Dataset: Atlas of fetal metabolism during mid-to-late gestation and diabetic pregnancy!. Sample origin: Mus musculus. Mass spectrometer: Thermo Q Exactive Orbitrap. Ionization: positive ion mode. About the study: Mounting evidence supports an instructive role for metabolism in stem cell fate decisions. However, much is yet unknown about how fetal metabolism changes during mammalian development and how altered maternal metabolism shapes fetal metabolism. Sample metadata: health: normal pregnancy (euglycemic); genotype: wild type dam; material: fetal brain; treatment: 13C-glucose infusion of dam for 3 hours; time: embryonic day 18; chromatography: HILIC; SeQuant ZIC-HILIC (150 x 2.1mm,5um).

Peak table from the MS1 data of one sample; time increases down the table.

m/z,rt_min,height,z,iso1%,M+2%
236.2001,23.05,2.3e4,-,-,-
162.0908,23.05,2.1e4,-,-,-
433.3555,23.05,1.8e4,-,-,-
95.0605,23.05,1.5e4,-,-,-
212.1145,23.05,1.3e4,-,-,-
122.0962,23.05,1.2e4,-,-,-
614.5689,23.05,1.1e4,-,-,-
179.1172,23.05,9.9e3,-,-,-
250.1902,23.05,7.7e3,-,-,-
220.1323,23.12,1.1e5,1,13,-
202.1220,23.12,9.1e4,1,13,-
147.0759,23.12,2.3e4,-,-,-
132.0764,23.12,2.2e4,-,-,-
181.1692,23.12,1.9e4,-,-,-
195.1850,23.12,1.8e4,-,-,-
308.0895,23.12,1.1e4,-,-,-
313.3197,23.12,9.7e3,-,-,-
218.2105,23.17,6.8e4,1,13,-
122.0598,23.17,4.8e4,-,-,-
158.0959,23.17,3.4e4,-,-,-
226.1583,23.17,2.1e4,-,-,-
195.1124,23.17,1.1e4,-,-,-
219.1483,23.17,9.8e3,-,-,-
285.2886,23.17,7.3e3,-,-,-
144.0803,23.23,1.9e4,-,-,-
184.1689,23.23,1.9e4,-,-,-
138.0657,23.29,1.6e4,-,-,-
198.0545,23.29,9.4e3,-,-,-
110.0600,23.29,3.8e3,-,-,-
642.5999,23.35,5.8e3,-,-,-
188.9474,23.35,5.7e3,-,-,-
154.9896,23.41,2.4e4,-,-,-
196.0161,23.41,8.4e3,-,-,-
116.1068,23.41,4.4e3,-,-,-
190.1431,23.41,4.3e3,-,-,-
178.9855,23.47,4.6e4,-,-,-
270.3140,23.47,7.7e3,-,-,-
171.1719,23.47,5.5e3,-,-,-
134.0443,23.47,3.6e3,-,-,-
200.9674,23.53,2.4e4,-,-,-
202.9628,23.53,9.2e3,-,-,-
151.0319,23.53,6.8e3,-,-,-
298.3453,23.53,6.5e3,-,-,-
166.9654,23.53,4.0e3,-,-,-
196.0121,23.59,1.5e4,-,-,-
216.9784,23.59,6.6e3,-,-,-
224.9071,23.59,5.1e3,-,-,-
373.0228,23.59,3.9e3,-,-,-
242.2830,23.65,2.3e4,-,-,-
181.9964,23.65,1.0e4,-,-,-
170.9967,23.65,5.9e3,-,-,-
156.9900,23.65,5.6e3,-,-,-
214.2519,23.71,2.0e4,-,-,-
216.9415,23.71,4.3e3,-,-,-
180.9809,23.77,1.8e4,-,-,-
186.9518,23.77,1.4e4,-,-,-
169.0013,23.77,1.2e4,-,-,-
391.9586,23.77,7.8e3,-,-,-
181.0138,23.77,4.6e3,-,-,-
139.9873,23.77,4.3e3,-,-,-
241.1440,23.77,3.8e3,-,-,-
193.0012,23.83,9.8e4,-,-,-
194.9966,23.83,3.9e4,-,-,-
230.1296,23.83,3.9e3,-,-,-
214.9827,23.89,1.9e4,-,-,-
196.9943,23.89,5.6e3,-,-,-
366.0721,23.89,5.3e3,-,-,-
280.1529,23.89,3.5e3,-,-,-
164.9700,23.95,1.0e4,-,-,-
207.0168,24.01,1.4e4,-,-,-
210.0276,24.01,1.4e4,-,-,-
194.0045,24.01,6.7e3,-,-,-
295.9713,24.01,4.3e3,-,-,-
212.0238,24.07,6.2e3,-,-,-
183.0169,24.07,4.2e3,-,-,-
137.0244,24.07,3.9e3,-,-,-
212.1047,24.13,1.9e4,-,-,-
209.0120,24.13,5.2e3,-,-,-
421.3197,24.13,4.9e3,-,-,-
322.0349,24.19,4.7e3,-,-,-
244.2622,24.19,4.6e3,-,-,-
198.0075,24.25,6.6e3,-,-,-
294.1320,24.25,3.8e3,-,-,-
254.1486,24.25,3.4e3,-,-,-
239.1278,24.38,5.8e3,-,-,-
327.0760,24.38,4.9e3,-,-,-
452.3921,24.38,4.6e3,-,-,-
194.1282,24.38,4.4e3,-,-,-
135.0800,24.38,4.3e3,-,-,-
468.3869,24.38,4.1e3,-,-,-
222.1686,24.38,3.9e3,-,-,-
138.0909,24.43,4.6e3,-,-,-
164.1065,24.43,4.1e3,-,-,-
141.0653,24.43,4.1e3,-,-,-
331.1714,24.43,3.7e3,-,-,-
306.2985,24.43,3.6e3,-,-,-
246.1689,24.49,4.0e3,-,-,-
171.1029,24.55,6.1e3,-,-,-
224.0905,24.55,4.3e3,-,-,-
237.1844,24.55,4.3e3,-,-,-
82.0529,24.55,4.0e3,-,-,-
117.0908,24.73,4.4e3,-,-,-
110.0600,24.73,3.9e3,-,-,-
202.1220,24.73,3.8e3,-,-,-
371.3138,24.79,4.1e3,-,-,-
212.1312,24.85,1.3e4,-,-,-
258.2779,24.85,5.6e3,-,-,-
145.9849,24.85,3.8e3,-,-,-
309.1794,24.85,3.8e3,-,-,-
212.0666,24.97,4.9e3,-,-,-
269.2096,24.97,4.7e3,-,-,-
218.1094,24.97,4.3e3,-,-,-
140.0701,24.97,4.1e3,-,-,-
344.2256,24.97,4.0e3,-,-,-
171.1046,25.03,6.0e3,-,-,-
167.0810,25.03,4.3e3,-,-,-
254.1486,25.03,3.9e3,-,-,-
171.1196,25.10,6.8e3,-,-,-
215.1567,25.10,4.1e3,-,-,-
212.1046,25.15,2.4e4,-,-,-
159.1486,25.15,8.1e3,-,-,-
171.0530,25.15,6.8e3,-,-,-
409.2425,25.15,6.6e3,-,-,-
184.1075,25.21,5.8e3,-,-,-
208.1539,25.21,5.4e3,-,-,-
245.2097,25.21,4.6e3,-,-,-
319.1647,25.21,4.5e3,-,-,-
224.0904,25.21,4.4e3,-,-,-
179.1171,25.21,4.0e3,-,-,-
138.0544,25.21,3.8e3,-,-,-
331.1845,25.21,3.8e3,-,-,-
243.1942,25.27,5.4e3,-,-,-
230.1296,25.27,5.3e3,-,-,-
179.1059,25.27,5.0e3,-,-,-
188.0911,25.27,4.7e3,-,-,-
194.1533,25.33,1.2e4,-,-,-
212.0730,25.33,7.3e3,-,-,-
366.2088,25.33,5.3e3,-,-,-
229.1258,25.33,4.9e3,-,-,-
230.2468,25.39,5.9e4,1,14,-
171.1046,25.39,6.6e3,-,-,-
217.0811,25.39,5.6e3,-,-,-
241.1785,25.39,4.9e3,-,-,-
139.0748,25.39,4.7e3,-,-,-
323.1682,25.39,4.7e3,-,-,-
116.1068,25.39,4.2e3,-,-,-
82.0529,25.39,4.1e3,-,-,-
341.2164,25.44,6.2e3,-,-,-
247.2255,25.44,4.7e3,-,-,-
117.0908,25.50,4.6e3,-,-,-
141.0653,25.50,4.0e3,-,-,-
408.3664,25.57,4.7e3,-,-,-
361.1738,25.57,3.8e3,-,-,-
309.1794,25.57,3.7e3,-,-,-
304.2984,25.62,1.5e4,-,-,-
171.1196,25.62,9.0e3,-,-,-
237.1845,25.62,4.7e3,-,-,-
213.0937,25.68,1.8e4,-,-,-
231.0497,25.68,5.2e3,-,-,-
134.0804,25.68,4.3e3,-,-,-
89.0712,25.68,4.0e3,-,-,-
254.1487,25.68,3.9e3,-,-,-
212.0142,25.74,1.8e4,-,-,-
232.1897,25.74,4.9e3,-,-,-
195.1371,25.74,4.9e3,-,-,-
410.1825,25.74,4.8e3,-,-,-
190.1430,25.74,4.6e3,-,-,-
298.2727,25.74,4.5e3,-,-,-
383.2022,25.74,4.4e3,-,-,-
230.2100,25.74,3.9e3,-,-,-
212.1043,25.80,2.4e4,-,-,-
212.0624,25.80,2.1e4,-,-,-
215.1567,25.80,4.5e3,-,-,-
164.9699,25.86,4.5e3,-,-,-
119.0853,25.86,4.3e3,-,-,-
202.2157,25.91,2.4e4,-,-,-
327.0762,25.91,7.3e3,-,-,-
211.0664,25.91,5.0e3,-,-,-
212.1207,25.91,4.5e3,-,-,-
269.2097,25.91,4.1e3,-,-,-
226.1214,25.97,5.1e3,-,-,-
278.0830,25.97,4.9e3,-,-,-
228.2675,26.04,9.1e3,-,-,-
238.1986,26.04,4.2e3,-,-,-
241.1436,26.04,3.9e3,-,-,-
218.1095,26.09,4.6e3,-,-,-
490.9779,26.15,5.8e3,-,-,-
333.1876,26.15,3.6e3,-,-,-
209.0593,26.21,5.0e3,-,-,-
194.1282,26.33,4.6e3,-,-,-
185.1277,26.33,4.4e3,-,-,-
138.0908,26.33,4.4e3,-,-,-
239.1279,26.38,5.5e3,-,-,-
208.1539,26.38,4.6e3,-,-,-
254.1488,26.38,3.9e3,-,-,-
212.0523,26.50,1.1e4,-,-,-
212.1382,26.50,7.5e3,-,-,-
212.0679,26.50,6.2e3,-,-,-
130.0648,26.50,4.5e3,-,-,-
186.2210,26.56,4.0e4,1,15,-
